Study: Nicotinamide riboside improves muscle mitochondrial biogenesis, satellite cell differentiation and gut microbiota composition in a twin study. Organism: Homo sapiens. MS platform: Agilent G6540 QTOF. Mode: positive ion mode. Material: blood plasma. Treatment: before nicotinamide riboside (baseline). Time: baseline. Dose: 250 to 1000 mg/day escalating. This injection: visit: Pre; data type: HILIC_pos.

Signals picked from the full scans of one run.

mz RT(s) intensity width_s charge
132.004 283 2.3e3 6 -
158.964 284 3.3e4 5 1
362.926 284 1.7e4 5 1
294.939 284 1.3e4 5 1
702.862 284 6.2e3 10 1
105.042 285 5.5e3 9 -
1518.709 285 2.2e3 9 -
1110.785 287 4.2e3 9 -
1246.758 287 3.7e3 9 1
1382.734 287 2.9e3 9 -
1314.746 287 2.9e3 9 1
150.058 293 1.2e4 3 1
438.378 293 2.9e3 128 -
160.096 293 6.3e3 4 1
182.078 293 2.8e3 2 -
203.138 298 5.1e3 3 -
213.000 302 3.9e3 3 -
403.009 303 2.6e3 4 -
482.404 304 2.7e3 102 -
180.049 305 2.8e3 4 -
118.086 307 1.6e5 3 1
72.081 307 3.8e4 3 1
148.097 307 2.9e3 4 -
162.112 308 2.7e6 3 1
116.071 308 4.4e5 3 1
70.065 308 4.2e4 3 1
138.052 308 6.0e3 3 -
184.094 308 5.7e3 3 -
160.034 308 3.5e3 3 -
430.160 308 2.6e3 4 -
146.081 310 2.5e3 4 -
130.086 313 4.4e3 3 1
229.155 314 8.1e3 7 1
182.081 320 9.0e4 2 1
204.062 320 1.7e4 2 1
165.055 320 9.2e3 2 1
136.076 320 7.2e3 3 1
220.036 320 4.5e3 2 -
430.161 320 4.2e3 16 1
359.124 320 2.4e3 19 1
501.198 320 2.3e3 5 -
360.323 325 7.2e3 16 1
144.102 325 2.6e3 4 -
194.118 325 7.1e3 32 -
383.115 326 6.9e4 13 1
198.097 326 6.9e3 13 -
546.486 327 5.5e3 23 -
173.092 329 9.6e3 4 1
195.074 329 2.5e3 4 -
219.026 331 1.6e4 13 -
203.053 331 2.1e5 12 1
385.121 331 2.6e3 13 1
195.122 331 2.4e3 39 -
141.066 332 7.3e3 3 -
547.490 332 2.3e3 23 -
169.986 334 2.7e3 4 -
143.082 334 2.7e3 3 -
126.022 335 7.7e3 3 -
523.045 335 2.3e3 2 -
104.071 336 7.7e3 19 -
162.113 339 8.1e3 3 1
548.289 339 3.5e3 3 1
372.186 339 2.3e3 6 1
224.128 340 1.1e4 4 1
416.211 340 4.8e3 3 1
504.264 340 4.7e3 2 1
460.237 340 2.9e3 3 1
226.951 340 2.7e3 4 -
122.081 342 1.3e5 6 1
104.071 343 8.2e3 6 -
132.077 347 4.5e5 2 1
263.147 347 2.0e4 2 -
154.059 347 5.2e3 2 -
122.082 350 8.0e4 5 -
90.055 350 4.9e4 3 1
217.130 351 7.5e3 2 -
189.124 351 4.1e3 2 -
129.066 354 1.2e5 2 1
83.060 354 4.1e3 2 -
118.061 354 1.3e4 3 -
120.065 359 5.4e4 3 -
74.060 359 7.9e3 3 -
546.488 359 5.0e3 4 1
102.055 359 4.7e3 3 -
175.107 361 6.5e3 2 -
134.081 365 3.5e3 2 -
76.039 366 6.9e3 3 -
269.125 370 3.7e3 2 -
166.053 375 2.4e3 3 -
147.076 378 5.3e5 3 1
130.049 378 1.2e5 3 1
169.058 378 1.2e4 3 -
84.044 378 6.5e3 3 -
347.064 378 4.5e3 3 -
101.070 378 3.9e3 3 -
477.161 378 3.5e3 3 -
185.032 378 3.3e3 3 -
229.118 378 3.1e3 5 1
191.113 378 3.1e3 3 -
410.050 378 3.1e3 3 1
342.062 378 2.8e3 2 1
331.092 378 2.7e3 3 -
780.635 380 2.6e3 77 -
106.050 381 3.8e3 2 -
122.081 382 1.9e4 40 -
188.176 382 2.6e3 3 -
258.110 384 3.3e4 2 1
133.061 385 2.2e4 3 1
478.061 385 2.2e3 2 1
293.098 386 6.1e4 2 1
347.017 386 2.3e4 6 1
346.010 386 2.1e4 5 -
692.019 386 8.6e3 4 1
1037.023 386 5.7e3 4 1
315.080 386 5.0e3 4 1
691.014 386 4.3e3 5 -
124.087 392 2.4e3 10 -
176.103 392 7.1e4 3 1
170.093 392 2.8e4 4 1
159.076 392 1.5e4 3 1
148.061 392 1.5e4 3 1
147.113 392 4.4e3 7 -
198.085 392 2.6e3 3 -
203.150 394 9.8e3 3 1
217.082 405 8.0e3 4 -
530.789 416 2.3e3 6 1
189.160 417 4.8e3 3 1
156.077 420 1.2e5 4 1
110.071 420 6.1e3 5 1
228.196 420 2.4e3 66 -
161.129 420 3.9e3 4 -
189.134 421 3.1e3 2 -
170.093 424 2.8e4 3 1
184.985 428 2.7e3 9 -
175.119 428 6.2e4 2 1
147.113 438 4.5e4 3 1
130.086 438 5.5e3 3 -
133.097 441 4.2e3 4 -
182.985 444 6.0e3 16 -
287.889 445 3.0e3 12 -
103.955 446 4.4e3 175 1
146.980 446 7.5e3 225 -
141.959 446 3.9e3 15 -
144.982 447 1.6e4 225 -
151.035 455 4.3e3 4 1
160.181 473 2.2e3 4 -
308.915 477 2.5e3 4 -
125.986 488 7.5e3 12 -
255.945 488 5.2e3 6 -
64.015 488 2.2e3 7 -
167.013 488 9.6e3 12 1
214.918 488 4.1e3 6 -
160.181 488 3.5e3 6 -
420.006 504 8.5e3 3 1
378.980 504 3.7e3 3 -
503.958 504 2.2e3 4 1
312.363 529 2.2e3 218 -
192.139 623 4.6e3 163 -
436.341 632 2.6e3 77 -
251.186 637 2.3e3 46 -
391.284 637 6.3e3 148 1
383.399 638 2.5e3 57 -
237.170 639 2.5e3 45 -
141.958 639 2.4e3 60 -
295.212 640 2.4e3 42 -
537.535 641 3.0e3 6 -
663.454 642 6.6e3 5 1
780.635 642 6.3e3 7 1
565.567 644 3.6e3 6 1
605.388 661 1.3e4 21 -
604.385 663 3.6e4 21 -
606.390 664 3.5e3 20 -
227.172 677 2.2e3 21 -
336.323 710 2.6e3 61 -
364.341 717 2.3e3 75 -
604.386 746 4.1e4 2 1
